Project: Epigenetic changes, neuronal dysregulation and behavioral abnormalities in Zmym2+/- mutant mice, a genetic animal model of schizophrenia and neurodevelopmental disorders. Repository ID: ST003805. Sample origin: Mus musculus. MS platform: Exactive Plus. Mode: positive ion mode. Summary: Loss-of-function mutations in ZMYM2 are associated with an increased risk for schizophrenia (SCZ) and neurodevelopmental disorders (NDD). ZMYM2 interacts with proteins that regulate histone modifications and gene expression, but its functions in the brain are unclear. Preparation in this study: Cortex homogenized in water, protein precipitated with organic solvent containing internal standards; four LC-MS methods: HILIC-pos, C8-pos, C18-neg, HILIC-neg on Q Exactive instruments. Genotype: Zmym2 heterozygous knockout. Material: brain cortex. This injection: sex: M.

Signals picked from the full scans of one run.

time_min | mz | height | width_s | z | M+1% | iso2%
5.96 | 450.289 | 3.6e5 | 6 | - | - | -
5.96 | 493.312 | 2.8e5 | 6 | - | - | -
5.96 | 819.570 | 2.6e5 | 3 | - | - | -
5.96 | 612.484 | 2.4e5 | 3 | - | - | -
5.96 | 278.233 | 2.1e5 | 38 | - | - | -
5.96 | 457.284 | 7.2e5 | 6 | - | - | -
5.96 | 402.339 | 4.9e5 | 5 | - | - | -
5.96 | 399.326 | 2.5e5 | 3 | - | - | -
5.97 | 458.421 | 2.1e5 | 3 | - | - | -
5.97 | 439.256 | 2.0e5 | 5 | - | - | -
5.97 | 511.256 | 2.9e5 | 7 | - | - | -
5.97 | 540.463 | 2.6e5 | 19 | - | - | -
5.97 | 444.272 | 2.1e5 | 3 | - | - | -
5.97 | 287.286 | 1.6e5 | 3 | - | - | -
5.98 | 351.310 | 2.9e5 | 3 | - | - | -
5.98 | 748.596 | 2.7e5 | 5 | - | - | -
5.98 | 825.588 | 2.2e5 | 3 | - | - | -
5.98 | 525.272 | 3.2e5 | 5 | - | - | -
5.99 | 512.432 | 3.5e5 | 13 | - | - | -
5.99 | 381.338 | 2.9e5 | 2 | - | - | -
5.99 | 640.516 | 1.5e5 | 5 | - | - | -
5.99 | 385.332 | 3.2e5 | 4 | - | - | -
5.99 | 517.273 | 1.8e5 | 3 | - | - | -
6.00 | 381.258 | 1.9e5 | 3 | - | - | -
6.00 | 807.593 | 1.9e5 | 2 | - | - | -
6.00 | 348.312 | 1.9e5 | 7 | - | - | -
6.00 | 404.237 | 1.8e5 | 8 | - | - | -
6.00 | 283.263 | 1.5e5 | 6 | - | - | -
6.00 | 637.306 | 1.4e5 | 3 | - | - | -
6.00 | 367.321 | 1.2e5 | 4 | - | - | -
6.00 | 579.244 | 1.2e5 | 3 | - | - | -
6.00 | 369.337 | 2.7e5 | 4 | - | - | -
6.00 | 483.405 | 1.9e5 | 2 | - | - | -
6.00 | 542.443 | 1.3e5 | 15 | - | - | -
6.00 | 407.314 | 2.3e5 | 4 | - | - | -
6.00 | 593.259 | 1.4e5 | 3 | - | - | -
6.00 | 556.459 | 1.2e5 | 9 | - | - | -
6.00 | 514.411 | 1.0e5 | 3 | - | - | -
6.00 | 414.358 | 1.0e5 | 6 | - | - | -
6.01 | 411.347 | 2.4e5 | 6 | - | - | -
6.01 | 626.500 | 1.4e5 | 7 | - | - | -
6.01 | 414.322 | 1.3e5 | 45 | - | - | -
6.01 | 251.047 | 1.2e5 | 6 | - | - | -
6.01 | 407.294 | 1.0e5 | 3 | - | - | -
6.01 | 383.316 | 9.9e4 | 2 | - | - | -
6.01 | 551.254 | 2.6e5 | 9 | - | - | -
6.01 | 596.387 | 2.2e5 | 7 | - | - | -
6.01 | 534.263 | 1.6e5 | 3 | - | - | -
6.01 | 433.330 | 1.4e5 | 3 | - | - | -
6.01 | 491.372 | 1.2e5 | 4 | - | - | -
6.01 | 682.561 | 1.2e5 | 4 | - | - | -
6.01 | 302.938 | 9.8e4 | 22 | - | - | -
6.01 | 542.262 | 8.5e4 | 1 | - | - | -
6.01 | 710.557 | 8.2e4 | 4 | - | - | -
6.01 | 479.411 | 7.9e4 | 3 | - | - | -
6.02 | 370.295 | 1.0e5 | 41 | - | - | -
6.02 | 423.309 | 8.5e4 | 3 | - | - | -
6.02 | 428.374 | 1.7e5 | 5 | - | - | -
6.02 | 389.342 | 9.9e4 | 4 | - | - | -
6.03 | 425.363 | 6.8e5 | 3 | 1 | 25 | -
6.03 | 400.379 | 1.5e5 | 2 | - | - | -
6.03 | 394.295 | 1.3e5 | 10 | - | - | -
6.03 | 509.421 | 1.2e5 | 2 | - | - | -
6.03 | 554.443 | 1.1e5 | 3 | - | - | -
6.03 | 443.393 | 8.9e4 | 3 | - | - | -
6.03 | 652.516 | 8.9e4 | 2 | - | - | -
6.03 | 297.243 | 8.2e4 | 7 | - | - | -
6.03 | 290.297 | 7.9e4 | 3 | - | - | -
6.03 | 666.531 | 7.9e4 | 3 | - | - | -
6.03 | 456.405 | 2.9e5 | 6 | 1 | 23 | -
6.03 | 332.288 | 1.7e5 | 2 | - | - | -
6.03 | 441.358 | 8.9e4 | 3 | - | - | -
6.04 | 447.345 | 2.8e5 | 3 | 1 | 40 | -
6.04 | 711.576 | 2.3e5 | 7 | - | - | -
6.04 | 386.399 | 1.2e5 | 4 | - | - | -
6.04 | 546.402 | 9.4e4 | 35 | - | - | -
6.04 | 561.414 | 9.0e4 | 5 | - | - | -
6.04 | 407.353 | 2.9e5 | 4 | - | - | -
6.04 | 246.207 | 1.1e5 | 133 | - | - | -
6.04 | 610.505 | 1.5e5 | 32 | - | - | -
6.05 | 401.342 | 4.6e5 | 3 | 1 | 30 | -
6.05 | 314.278 | 1.2e5 | 19 | - | - | -
6.06 | 781.633 | 1.1e5 | 3 | 1 | 40 | -
6.07 | 423.324 | 1.1e5 | 3 | - | - | -
6.07 | 436.401 | 1.0e5 | 3 | - | - | -
6.08 | 331.321 | 1.3e5 | 3 | - | - | -
6.08 | 582.474 | 1.1e5 | 36 | - | - | -
6.09 | 392.375 | 9.5e4 | 2 | - | - | -
6.09 | 348.348 | 7.7e4 | 3 | - | - | -
6.10 | 383.352 | 2.3e5 | 5 | 1 | 18 | -
6.12 | 771.576 | 5.2e5 | 3 | 1 | 52 | 13
6.12 | 449.338 | 4.0e5 | 4 | 1 | 31 | -
6.13 | 279.160 | 3.0e5 | 4 | 1 | 19 | -
6.13 | 627.353 | 8.2e4 | 4 | - | - | -
6.13 | 803.545 | 8.0e4 | 3 | 1 | 53 | -
6.13 | 429.241 | 3.2e5 | 4 | 1 | 31 | -
6.14 | 626.350 | 2.3e5 | 4 | - | - | -
6.14 | 416.374 | 1.8e5 | 14 | - | - | -
6.14 | 337.272 | 8.3e4 | 32 | - | - | -
6.14 | 409.293 | 8.1e4 | 4 | - | - | -
